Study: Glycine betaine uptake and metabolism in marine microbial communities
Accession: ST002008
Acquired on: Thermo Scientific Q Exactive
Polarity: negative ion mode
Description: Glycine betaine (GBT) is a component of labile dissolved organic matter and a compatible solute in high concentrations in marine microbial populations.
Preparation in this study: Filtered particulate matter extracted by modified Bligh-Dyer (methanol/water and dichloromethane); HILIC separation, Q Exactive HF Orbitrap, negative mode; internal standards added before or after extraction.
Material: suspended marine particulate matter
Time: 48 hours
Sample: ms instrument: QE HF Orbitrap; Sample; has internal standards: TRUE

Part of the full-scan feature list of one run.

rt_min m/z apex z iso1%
1.76 60.9833 1.2e6 - -
1.81 193.0899 5.1e6 1 9
1.81 162.9816 1.0e6 - -
1.82 245.9360 1.1e6 - -
1.82 165.9784 7.6e5 - -
1.86 199.1699 9.9e5 1 16
1.87 61.0166 1.2e6 - -
1.90 106.0400 1.2e7 1 5
1.90 83.0239 3.2e6 - -
1.90 107.0352 2.3e6 - -
1.90 109.0397 2.0e6 - -
1.90 82.0399 1.7e6 - -
1.90 91.0290 1.3e6 - -
1.90 65.0133 1.3e6 - -
1.90 92.0243 1.2e6 - -
1.90 132.0558 1.2e6 - -
1.90 145.0511 1.1e6 - -
1.90 60.8696 7.7e5 - -
1.92 60.9667 1.1e6 - -
1.93 171.1384 2.3e6 1 9
1.95 173.1176 1.0e6 1 11
1.98 157.1226 7.5e6 1 10
2.00 60.9831 1.3e6 - -
2.03 231.9744 1.2e6 - -
2.08 143.1069 5.4e6 1 9
2.08 60.0079 1.8e6 - -
2.08 213.9635 1.7e6 - -
2.09 207.0118 1.1e7 1 10
2.14 62.9961 7.5e6 - -
2.17 60.9918 6.6e8 - -
2.17 60.0079 2.0e6 - -
2.19 165.9631 2.6e6 - -
2.19 255.2332 1.8e6 - -
2.22 246.1137 1.1e7 1 15
2.22 129.0911 2.5e6 1 7
2.22 202.1233 1.3e6 1 12
2.23 61.0017 7.5e5 - -
2.25 170.0275 1.9e6 - -
2.25 165.9784 1.2e6 - -
2.30 106.0400 3.4e6 - -
2.33 60.8695 7.5e5 - -
2.36 134.0060 2.5e6 1 10
2.39 61.0004 1.4e6 - -
2.41 178.0537 5.2e6 1 5
2.41 106.0400 4.3e6 - -
2.41 61.9871 2.6e6 - -
2.42 115.0754 9.5e6 1 7
2.42 94.9795 2.1e6 - -
2.42 60.9668 1.3e6 - -
2.42 61.0174 7.8e5 - -
2.44 170.0816 1.1e6 - -
2.45 60.9832 1.3e6 - -
2.45 131.0704 1.1e6 - -
2.47 60.8695 7.8e5 - -
2.50 106.0400 4.7e6 1 7
2.50 107.0352 1.2e6 - -
2.51 150.0011 2.2e6 1 7
2.51 61.0003 1.4e6 - -
2.60 61.0006 1.3e6 - -
2.62 124.9902 1.3e6 - -
2.63 96.9589 8.3e5 - -
2.63 173.1176 8.1e5 - -
2.66 91.0209 1.9e7 1 2
2.66 104.0164 2.0e6 - -
2.66 514.3244 1.7e6 1 21
2.66 74.9896 1.6e6 - -
2.66 93.0002 1.0e6 - -
2.66 577.3281 1.0e6 1 32
2.66 92.0205 8.9e5 - -
2.66 569.2652 8.7e5 1 31
2.66 237.1244 8.4e5 1 17
2.68 451.3295 5.1e6 1 23
2.68 101.0597 4.4e6 - -
2.68 513.3298 2.4e6 - -
2.68 486.9225 9.1e5 - -
2.69 225.1607 4.3e7 1 12
2.69 61.9954 9.2e6 - -
2.69 121.0285 5.7e6 1 6
2.69 209.0453 3.4e6 1 13
2.69 213.0118 2.8e6 2 33
2.69 357.0621 1.0e6 - -
2.69 178.0266 1.0e6 - -
2.69 159.1019 9.6e5 - -
2.74 75.0076 1.5e6 - -
2.74 60.9828 1.2e6 - -
2.75 109.0396 9.1e5 - -
2.77 61.0005 1.3e6 - -
2.78 60.9668 1.0e6 - -
2.87 60.0079 2.2e6 - -
2.95 337.9064 1.2e6 - -
2.95 60.9666 1.1e6 - -
2.95 61.0165 9.5e5 - -
2.97 106.0400 3.2e6 - -
2.97 107.0352 7.8e5 - -
3.01 60.9831 1.3e6 - -
3.03 61.0015 8.6e5 - -
3.07 60.9835 1.1e6 - -
3.09 106.0400 2.5e6 - -
3.09 83.0239 9.3e5 - -
3.11 116.9275 3.0e6 - -
3.11 61.0006 1.4e6 - -
3.12 60.0080 2.7e6 - -
3.12 60.9825 1.0e6 - -
3.15 61.0016 1.0e6 - -
3.17 60.0079 2.6e6 - -
3.23 60.9668 1.2e6 - -
3.25 94.9795 2.1e6 - -
3.36 60.9832 1.2e6 - -
3.37 60.9957 7.2e6 - -
3.40 80.9640 1.2e6 - -
3.50 129.0598 4.7e6 1 6
3.50 61.9871 2.7e6 - -
3.53 60.9828 1.0e6 - -
3.54 83.0239 9.7e5 - -
3.56 106.0400 3.6e6 - -
3.59 61.0020 8.7e5 - -
3.61 94.9795 2.6e6 - -
3.61 166.0536 1.2e6 - -
3.61 61.0167 1.0e6 - -
3.62 61.9871 2.8e6 - -
3.64 116.9275 2.7e6 - -
3.64 75.0076 1.6e6 - -
3.67 60.9829 1.2e6 - -
3.70 61.9952 1.0e7 - -
3.71 106.0400 6.0e6 - -
3.71 107.0352 9.5e5 - -
3.75 60.9831 1.3e6 - -
3.76 94.9794 2.3e6 - -
3.76 61.9871 2.3e6 - -
3.81 60.9666 1.1e6 - -
3.84 61.1146 8.6e5 - -
3.84 60.8695 7.9e5 - -
3.87 107.0352 7.6e5 - -
3.90 94.9795 2.2e6 - -
3.90 126.9040 1.6e6 - -
3.92 106.0400 2.7e6 - -
3.95 60.0079 1.9e6 - -
3.97 60.9828 1.1e6 - -
4.03 60.0079 2.0e6 - -
4.06 61.9830 1.2e6 - -
4.09 61.9871 1.4e8 1 0
4.09 146.9651 2.4e6 - -
4.09 60.9832 1.2e6 - -
4.11 209.9488 4.6e6 - -
4.11 161.9129 1.7e6 - -
4.11 250.8919 7.8e5 - -
4.12 248.8938 1.5e6 - -
4.18 115.0255 2.2e6 - -
4.20 114.0193 1.3e6 - -
4.28 60.9833 1.2e6 - -
4.29 106.0400 1.2e7 - -
4.29 107.0352 1.7e6 - -
4.29 132.0557 1.4e6 - -
4.29 91.0290 7.9e5 - -
4.29 109.0397 7.7e5 - -
4.31 60.8695 7.9e5 - -
4.32 61.0167 8.7e5 - -
4.34 60.9666 8.7e5 - -
4.37 249.9768 1.0e6 - -
4.47 60.9823 7.8e5 - -
4.50 60.9829 1.4e6 - -
4.54 179.0869 2.9e6 - -
4.61 61.0169 7.8e5 - -
4.62 71.0127 7.9e5 - -
4.68 61.0005 1.5e6 - -
4.72 60.9667 1.1e6 - -
4.76 60.9831 1.3e6 - -
4.81 94.9796 7.0e6 1 11
4.81 116.9275 1.8e6 - -
4.87 107.0352 1.0e6 - -
4.89 61.9871 3.3e6 - -
4.94 93.0002 2.1e6 - -
4.94 61.0006 1.3e6 - -
5.00 132.0558 7.7e5 - -
5.01 61.9871 4.3e6 - -
5.03 183.9738 2.2e6 - -
5.08 60.9879 7.0e6 - -
5.11 60.9667 1.3e6 - -
5.14 89.0233 8.5e5 - -
5.19 60.9831 1.3e6 - -
5.20 116.9275 1.8e6 - -
5.22 61.0004 1.1e6 - -
5.23 60.9833 1.1e6 - -
5.25 106.0399 8.1e6 1 5
5.25 107.0352 1.6e6 - -
5.25 109.0397 1.3e6 - -
5.25 82.0399 9.5e5 - -
5.25 91.0290 8.5e5 - -
5.25 132.0557 8.4e5 - -
5.26 248.9734 4.8e7 - -
5.26 60.9667 2.0e6 - -
5.26 61.0167 1.7e6 - -
5.26 61.0004 1.4e6 - -
5.28 283.2645 1.5e6 - -
5.29 83.0239 1.7e6 - -
5.29 134.0462 8.3e5 - -
5.34 60.9824 8.3e5 - -
5.37 134.0463 9.3e5 - -
5.43 60.9832 1.3e6 - -
5.43 61.0012 9.9e5 - -
5.46 136.0403 4.8e6 1 7
5.46 60.9671 1.6e6 - -
5.48 60.9667 2.2e6 - -
5.48 61.0166 1.5e6 - -
5.56 60.9880 6.5e6 - -
5.56 61.0174 8.2e5 - -
5.60 61.0166 1.2e6 - -
5.62 60.9830 1.4e6 - -
5.63 61.9871 2.9e6 - -
5.74 60.9829 1.3e6 - -
5.84 60.9667 1.2e6 - -
5.87 106.0399 5.2e6 1 5
5.87 107.0352 9.7e5 - -
5.88 60.9879 6.4e6 - -
5.88 60.0079 1.9e6 - -
5.90 60.9830 1.3e6 - -
6.04 60.9668 1.1e6 - -
6.05 107.0352 8.1e5 - -
6.10 61.0012 1.4e6 - -
6.16 126.9970 7.5e5 - -
6.23 124.9904 6.4e6 - -
6.25 126.9970 7.9e5 - -
6.28 60.9830 1.2e6 - -
6.31 61.1146 7.8e5 - -
6.39 106.0399 4.5e6 1 6
6.39 83.0239 1.6e6 - -
6.39 107.0352 9.1e5 - -
6.39 61.0166 9.1e5 - -
6.39 109.0397 9.0e5 - -
6.42 61.0009 1.3e6 - -
6.44 116.9275 1.2e6 - -
6.48 106.0400 3.6e6 - -
6.48 60.9826 1.1e6 - -
6.50 107.0352 8.3e5 - -
6.57 60.9833 1.2e6 - -
6.64 61.0165 1.1e6 - -
6.64 61.0013 1.1e6 - -
6.65 60.9958 6.4e6 - -
6.65 60.9668 1.5e6 - -
6.71 60.9832 1.2e6 - -
6.73 106.0399 3.1e6 - -
6.73 94.9794 2.7e6 - -
6.82 60.9832 1.3e6 - -
6.86 94.9794 2.6e6 - -
6.86 61.0008 1.4e6 - -
6.87 83.0239 1.2e6 - -
6.90 106.0400 7.6e6 1 4
6.90 107.0352 1.4e6 - -
6.90 132.0557 8.1e5 - -
6.95 78.9177 3.1e7 - -
6.95 60.9834 1.3e6 - -
6.95 61.0167 7.5e5 - -
6.97 80.9156 3.7e7 - -
6.97 60.8695 7.7e5 - -
7.00 142.9163 3.1e6 - -
7.01 60.9956 7.0e6 - -
7.01 305.6796 8.2e5 - -
7.06 140.9183 3.0e6 - -
7.06 178.8435 2.7e6 - -
7.06 180.8415 2.6e6 - -
7.09 303.6815 1.3e6 - -
7.11 61.0003 1.3e6 - -
7.16 60.9918 6.7e8 - -
7.17 94.9795 2.8e6 - -
7.20 61.0167 1.1e6 - -
7.20 182.8244 9.7e5 - -
7.22 60.9667 1.3e6 - -
7.25 106.0400 3.4e6 - -
7.25 60.9830 1.4e6 - -
7.25 107.0352 8.2e5 - -
7.27 83.0239 1.2e6 - -
7.34 60.9879 6.9e6 - -
7.39 60.9829 1.4e6 - -
7.39 60.8695 7.8e5 - -
7.42 106.0399 3.8e6 - -
7.44 107.0352 8.0e5 - -
7.45 94.9794 2.5e6 - -
7.47 60.9829 8.4e5 - -
7.51 60.9918 6.6e8 - -
7.53 62.9961 7.7e6 - -
7.57 94.9795 2.9e6 - -
7.62 61.0005 1.5e6 - -
7.68 60.9958 6.4e6 - -
7.71 60.9832 1.3e6 - -
7.73 94.9795 2.9e6 - -
7.82 61.0165 8.4e5 - -
7.83 60.0079 2.7e6 - -
7.85 94.9795 2.8e6 - -
7.88 106.0399 4.4e6 - -
7.88 83.0239 1.3e6 - -
7.88 107.0352 1.0e6 - -
7.88 109.0396 8.1e5 - -
7.89 78.9177 2.5e6 - -
7.92 61.0007 1.2e6 - -
7.92 80.9640 1.0e6 - -
7.97 106.0400 3.1e6 - -
8.05 136.8907 1.3e6 - -
8.06 169.8333 9.2e5 - -
8.09 80.9640 8.4e5 - -
8.11 134.8937 4.3e6 - -
8.11 60.9668 1.3e6 - -
8.12 61.0166 1.1e6 - -
8.20 60.9829 1.1e6 - -
8.23 128.8911 1.2e6 - -
8.25 94.9795 1.9e6 - -
8.25 132.8669 9.7e5 - -
8.26 60.9879 4.1e6 - -
8.26 60.9832 9.1e5 - -
8.28 94.9239 1.1e6 - -
8.29 61.0166 9.0e5 - -
8.31 128.8912 1.4e6 - -
8.31 61.0006 7.8e5 - -
8.32 60.9666 1.0e6 - -
8.39 106.0400 3.8e6 - -
8.39 107.0352 9.2e5 - -
8.52 61.9871 2.0e6 - -
8.57 60.0079 1.3e6 - -
8.61 60.9667 8.7e5 - -
8.71 155.0012 1.9e6 - -
8.71 128.8911 1.3e6 - -
8.72 153.0387 1.4e6 1 5
8.80 61.9871 2.1e6 - -
9.19 94.9795 8.0e5 - -
9.27 70.9449 1.4e6 - -
9.27 72.9419 1.2e6 - -
9.27 244.0827 7.5e5 1 17
9.28 61.9871 2.4e6 - -
9.28 112.9845 2.3e6 - -
9.34 132.8669 8.4e5 - -
9.38 96.9687 9.0e6 - -
9.39 98.9657 3.6e6 - -
9.39 92.9269 1.6e6 - -
9.39 94.9239 1.1e6 - -
9.42 130.8882 3.9e6 1 11
9.42 128.8911 3.4e6 1 12
9.44 155.9103 1.3e6 1 9
9.44 136.8907 1.0e6 - -
9.45 170.8326 1.2e6 - -
9.45 169.8332 7.7e5 - -
9.49 60.0079 1.9e6 - -
9.50 61.0003 1.3e6 - -
9.52 60.9829 1.2e6 - -
9.55 61.9871 3.2e6 - -
9.55 61.0165 1.2e6 - -
9.57 112.9845 1.8e6 - -
9.58 167.0203 2.1e6 - -
9.60 106.0400 4.8e6 1 5
9.60 107.0352 1.4e6 - -
9.60 60.9668 1.4e6 - -
9.60 132.0557 9.3e5 - -
9.60 109.0397 7.9e5 - -
9.61 60.9878 7.1e6 - -
9.61 135.0289 2.7e6 - -
9.61 60.9831 1.3e6 - -
9.72 94.9795 3.1e6 - -
9.75 60.9958 6.2e6 - -
9.75 129.0184 8.5e5 - -
9.77 115.0026 1.7e6 - -
9.77 61.0006 1.4e6 - -
9.77 116.9275 8.4e5 - -
9.79 61.0169 1.2e6 - -
9.80 61.9871 2.9e6 - -
9.82 94.9795 2.9e6 - -
9.87 115.0026 3.6e6 1 6
9.87 60.9830 1.4e6 - -
9.87 71.0127 8.9e5 - -
9.88 253.0931 3.1e6 1 11
9.88 61.0166 9.3e5 - -
9.92 61.9871 2.5e6 - -
9.93 61.0011 1.0e6 - -
10.00 106.0400 5.3e6 - -
10.00 107.0352 1.4e6 - -
10.00 109.0396 1.1e6 - -
10.00 132.0558 7.8e5 - -
10.00 145.0510 7.7e5 - -
10.03 60.9957 6.5e6 - -
10.09 245.0433 1.4e6 - -
10.11 166.0536 7.6e5 - -
10.12 106.0399 3.9e6 1 6
10.12 61.9871 3.2e6 - -
10.12 83.0239 1.5e6 - -
10.12 109.0396 9.9e5 - -
10.14 60.0080 2.4e6 - -
10.18 124.0064 3.4e6 - -
10.20 60.9667 7.7e5 - -
10.21 106.0400 3.4e6 - -
10.21 107.0352 1.2e6 - -
10.21 60.9831 1.2e6 - -
10.21 132.0557 1.0e6 - -
10.24 80.9640 9.8e5 - -
10.29 60.9832 1.3e6 - -
10.30 128.0315 2.3e6 - -
10.32 107.0352 9.3e5 - -
10.39 60.9828 1.2e6 - -
10.39 61.0011 1.1e6 - -
10.39 60.8695 7.6e5 - -
10.44 60.8695 7.5e5 - -
10.47 61.0166 1.2e6 - -
10.48 106.0400 4.0e6 - -
10.48 253.0931 3.5e6 1 10
